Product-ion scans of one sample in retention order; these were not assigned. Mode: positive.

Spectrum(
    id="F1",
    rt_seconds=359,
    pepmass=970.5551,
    peak_list={769.4810: 100.0, 440.2475: 69.3, 355.1968: 57.2, 770.4843: 49.0, 738.4142: 45.8, 518.3207: 44.3, 653.3640: 43.7, 652.3647: 20.2, 375.2202: 19.6, 282.1811: 19.0, 654.3666: 18.6, 768.4960: 17.2, 496.3407: 16.7, 739.4182: 14.7, 356.1974: 14.1, 790.4861: 13.6, 270.1426: 13.6, 791.4755: 12.6, 519.3209: 11.6, 568.3018: 11.6, 441.2512: 11.6, 755.4700: 10.8}
)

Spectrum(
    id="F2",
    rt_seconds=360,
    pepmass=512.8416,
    peak_list={255.1699: 100.0, 198.1502: 70.8, 354.2369: 47.6, 326.2426: 30.7, 356.1920: 25.7, 299.1703: 24.2, 170.1555: 22.2, 118.1267: 19.3, 271.1406: 16.8, 257.1249: 16.7, 256.1724: 14.7, 439.2907: 13.8, 129.1057: 12.7, 271.1770: 12.4, 328.1976: 12.2, 384.2220: 11.2, 355.2416: 10.8, 441.2782: 10.6, 367.2332: 10.1, 200.1060: 10.0, 242.1496: 9.4, 214.1194: 9.1}
)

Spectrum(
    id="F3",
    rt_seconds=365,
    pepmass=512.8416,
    peak_list={269.1858: 100.0, 212.1650: 79.1, 368.2536: 44.6, 299.1713: 41.4, 356.1911: 26.0, 340.2585: 24.2, 184.1708: 19.9, 129.1057: 18.5, 118.1269: 17.3, 271.1771: 17.2, 270.1899: 16.8, 455.2585: 16.6, 427.2652: 14.7, 271.1385: 14.1, 242.1498: 13.5, 328.1953: 13.3, 370.2086: 13.3, 453.3068: 12.4, 200.1042: 12.1, 255.1686: 11.3, 214.1191: 11.3, 353.2168: 10.9}
)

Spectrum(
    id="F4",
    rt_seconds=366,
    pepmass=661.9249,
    peak_list={354.2371: 100.0, 439.2907: 79.9, 269.1861: 65.6, 326.2435: 51.9, 368.2520: 45.1, 212.1661: 41.4, 299.1714: 40.4, 356.1910: 36.3, 441.2820: 27.5, 355.2411: 26.9, 469.2740: 25.3, 255.1724: 24.0, 553.3364: 21.5, 597.3334: 20.5, 512.2807: 20.4, 340.2592: 20.3, 384.2210: 20.2, 440.2945: 19.7, 271.1407: 19.0, 554.3325: 17.5, 453.3078: 16.7, 441.2485: 14.9}
)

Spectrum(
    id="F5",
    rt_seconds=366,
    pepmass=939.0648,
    peak_list={755.4706: 100.0, 754.4825: 71.6, 724.4005: 40.5, 756.4724: 36.0, 426.2314: 30.0, 639.3484: 29.6, 837.4822: 20.4, 738.4181: 20.2, 440.2483: 18.8, 341.1811: 18.5, 769.4866: 15.9, 725.4017: 14.7, 355.1969: 14.5, 653.3627: 14.5, 768.4955: 12.4, 381.2484: 12.3, 282.1796: 12.0, 640.3477: 9.2, 838.4861: 8.8, 427.2373: 8.7, 509.3048: 8.0, 770.4892: 7.4}
)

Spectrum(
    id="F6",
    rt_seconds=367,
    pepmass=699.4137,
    peak_list={303.1696: 100.0, 388.2220: 69.1, 120.0848: 55.9, 668.3770: 52.1, 583.3225: 34.6, 512.2868: 25.5, 669.3802: 19.8, 304.1736: 19.5, 389.2256: 16.2, 360.2278: 14.4, 427.2319: 13.1, 584.3298: 12.7, 424.2551: 11.7, 268.1667: 10.5, 509.3065: 10.2, 513.2877: 7.1, 339.2020: 6.6, 233.1301: 5.7, 121.0881: 4.9, 245.1291: 4.4, 594.3622: 4.3, 670.3777: 3.9}
)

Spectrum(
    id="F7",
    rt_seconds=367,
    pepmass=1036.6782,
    peak_list={451.2901: 100.0, 453.3053: 83.5, 749.4568: 61.4, 751.4702: 57.5, 664.4021: 54.7, 366.2381: 52.7, 666.4169: 51.0, 565.3332: 49.0, 567.3484: 48.6, 368.2534: 41.9, 452.2924: 26.3, 808.4918: 25.6, 806.4767: 25.3, 750.4597: 24.7, 667.4185: 21.2, 665.4075: 20.8, 454.3099: 20.1, 752.4761: 19.9, 921.5778: 18.4, 508.3104: 15.6, 540.3129: 15.3, 919.5644: 15.2}
)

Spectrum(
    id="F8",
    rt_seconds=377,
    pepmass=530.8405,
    peak_list={212.1659: 100.0, 269.1854: 98.5, 368.2519: 36.9, 118.1270: 34.5, 184.1712: 32.1, 340.2603: 24.6, 270.1918: 13.1, 453.3037: 10.2, 129.1050: 9.7, 213.1689: 9.5, 310.2088: 6.6, 369.2605: 6.3, 242.1482: 6.1, 299.1727: 6.0, 231.2094: 5.8, 185.1725: 5.3, 341.2590: 5.2, 463.2598: 4.6, 356.1942: 4.2, 469.2743: 3.8, 449.2484: 3.2, 271.1782: 3.2}
)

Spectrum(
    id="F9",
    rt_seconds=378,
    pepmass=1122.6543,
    peak_list={440.2495: 100.0, 738.4151: 88.0, 653.3615: 81.6, 355.1965: 62.3, 837.4842: 50.8, 724.3988: 47.3, 739.4176: 37.0, 654.3646: 29.2, 639.3460: 25.8, 838.4869: 25.2, 441.2524: 23.8, 1122.6547: 22.0, 725.4007: 18.1, 568.3074: 15.9, 426.2326: 15.0, 270.1452: 14.7, 924.5173: 12.0, 1019.5909: 11.9, 356.1992: 10.2, 640.3512: 8.6, 740.4181: 7.8, 839.4888: 7.2}
)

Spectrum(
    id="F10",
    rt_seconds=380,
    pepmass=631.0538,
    peak_list={355.1964: 100.0, 270.1448: 99.8, 282.1809: 54.5, 199.1092: 53.0, 440.2494: 40.4, 299.1710: 33.1, 197.1292: 22.3, 384.2230: 22.2, 356.1989: 20.3, 381.2484: 17.0, 271.1486: 14.4, 169.1361: 13.1, 441.2492: 11.5, 242.1508: 10.8, 509.3056: 10.6, 357.2108: 10.4, 374.2387: 10.3, 214.1189: 10.0, 283.1839: 9.5, 229.1548: 9.2, 412.2538: 7.8, 128.0743: 7.7}
)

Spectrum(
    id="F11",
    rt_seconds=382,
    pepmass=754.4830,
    peak_list={282.1806: 100.0, 453.3062: 87.2, 368.2528: 70.3, 269.1860: 45.1, 197.1294: 38.7, 754.4799: 36.5, 524.3416: 33.3, 381.2489: 26.9, 212.1650: 22.3, 169.1361: 21.7, 283.1897: 21.2, 454.3094: 20.8, 340.2589: 20.1, 382.2635: 15.6, 369.2558: 15.0, 509.3083: 14.6, 242.1511: 11.6, 356.2293: 11.3, 313.1852: 11.2, 374.2397: 10.4, 357.2124: 10.4, 353.2515: 10.4}
)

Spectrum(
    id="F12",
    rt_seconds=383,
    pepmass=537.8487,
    peak_list={226.1809: 100.0, 283.2013: 90.3, 198.1858: 77.0, 118.1260: 34.6, 382.2669: 31.1, 284.2035: 16.5, 199.1881: 13.3, 354.2740: 13.2, 529.8195: 13.1, 227.1837: 12.3, 231.2061: 8.5, 530.3163: 7.7, 129.1061: 7.1, 310.2106: 6.9, 467.3212: 6.7, 383.2766: 6.5, 242.1507: 6.5, 528.8418: 5.4, 355.2755: 5.2, 299.1697: 4.9, 143.1202: 4.0, 212.1663: 3.9}
)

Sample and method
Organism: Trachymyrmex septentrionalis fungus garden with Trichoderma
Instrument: impact
This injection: extract: dichloromethane-methanol 2:1; treatment: Trichoderma sp. JKS1879; material: fungus garden
Title: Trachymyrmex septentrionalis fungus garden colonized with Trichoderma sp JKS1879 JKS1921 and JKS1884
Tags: Fungus garden, Trichoderma
